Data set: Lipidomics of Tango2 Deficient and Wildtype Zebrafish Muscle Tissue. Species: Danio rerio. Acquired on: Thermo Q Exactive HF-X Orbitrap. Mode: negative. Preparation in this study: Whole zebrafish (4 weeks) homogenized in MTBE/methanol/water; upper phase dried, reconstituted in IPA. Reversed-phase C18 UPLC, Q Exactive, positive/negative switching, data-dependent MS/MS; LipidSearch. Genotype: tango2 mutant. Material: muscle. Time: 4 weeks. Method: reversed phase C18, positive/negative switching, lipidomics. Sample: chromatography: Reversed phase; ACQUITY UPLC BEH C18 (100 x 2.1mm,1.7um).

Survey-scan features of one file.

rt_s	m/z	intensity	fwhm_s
150	466.2950	1.6e6	20
150	552.2749	1.1e6	15
150	554.3033	6.3e5	7
150	863.5940	4.3e5	23
150	241.2174	3.2e5	19
152	474.1043	5.7e5	12
152	341.2700	3.8e5	18
152	332.9970	3.2e5	34
153	863.5307	1.6e6	19
153	350.2376	1.2e6	16
153	1083.6673	9.5e5	10
153	472.3402	8.4e5	14
153	1019.6149	7.3e5	12
153	235.9261	3.3e5	18
153	341.0031	2.6e5	23
155	425.3280	3.4e5	37
155	420.9907	2.7e5	33
156	218.9799	3.0e5	19
157	571.2903	1.0e6	33
157	476.1014	3.8e5	14
157	747.4471	3.5e5	12
157	320.9965	3.5e5	27
159	301.6890	4.1e5	11
159	467.2982	3.8e5	27
159	473.3431	3.3e5	5
160	570.2855	1.3e6	40
160	542.3000	5.6e5	19
161	476.2794	5.4e6	18
161	528.2746	3.8e5	12
163	221.8424	4.7e5	19
163	257.8194	4.3e5	16
163	255.8225	3.6e5	20
164	362.2380	9.9e5	22
166	492.3110	1.9e6	26
166	236.9959	5.7e5	277
166	809.0999	3.4e5	19
166	624.1372	3.3e5	15
167	552.3326	2.0e6	25
167	267.2332	5.3e5	27
167	524.3370	3.7e5	14
167	545.2776	3.2e5	14
167	512.1457	3.1e5	8
167	344.9967	2.6e5	26
168	590.3483	3.1e6	20
168	530.3264	2.3e6	19
168	597.3067	1.7e6	25
168	219.8455	7.0e5	26
168	520.1779	4.5e5	14
168	1365.9801	3.5e5	12
170	536.0973	1.1e6	14
170	628.0445	6.8e5	27
170	301.6746	5.5e5	15
170	504.1143	5.0e5	14
171	554.3264	4.7e6	22
171	500.1203	3.8e6	15
171	337.2062	1.2e6	23
171	329.2493	1.0e6	34
171	427.0905	9.5e5	16
171	510.1487	7.2e5	15
171	305.2488	5.9e5	26
171	341.1959	3.6e5	26
171	540.0918	3.2e5	14
172	735.3001	5.5e5	16
172	429.0875	5.3e5	14
172	823.0752	5.2e5	34
172	580.3428	5.1e5	21
174	307.1951	6.5e5	22
174	640.3644	6.2e5	22
174	634.1264	5.3e5	14
174	539.0969	3.4e5	16
174	257.0026	2.8e5	11
175	509.2897	1.8e6	21
175	479.1202	6.7e5	16
175	464.2797	4.5e5	22
177	680.0299	3.9e5	15
178	388.2537	1.4e6	14
178	395.3172	6.0e5	28
178	862.5251	3.6e5	23
179	502.2951	1.1e6	22
179	644.1191	7.0e5	12
179	530.3046	6.9e5	36
179	483.2739	6.7e5	25
179	451.1801	3.3e5	16
181	526.2953	4.7e6	19
181	403.0910	1.0e6	16
181	405.0877	7.8e5	16
181	1565.9687	7.5e5	23
181	646.1165	6.1e5	12
181	487.1517	3.3e5	13
181	1021.6311	3.1e5	5
182	476.1199	4.4e6	18
182	608.1418	1.3e6	12
182	514.0935	1.2e6	15
182	299.2593	7.0e5	19
182	919.1684	4.5e5	73
183	512.0967	1.3e6	15
183	218.8948	5.5e5	12
183	480.1139	4.8e5	15
183	467.2245	3.9e5	15
185	486.1488	1.2e6	18
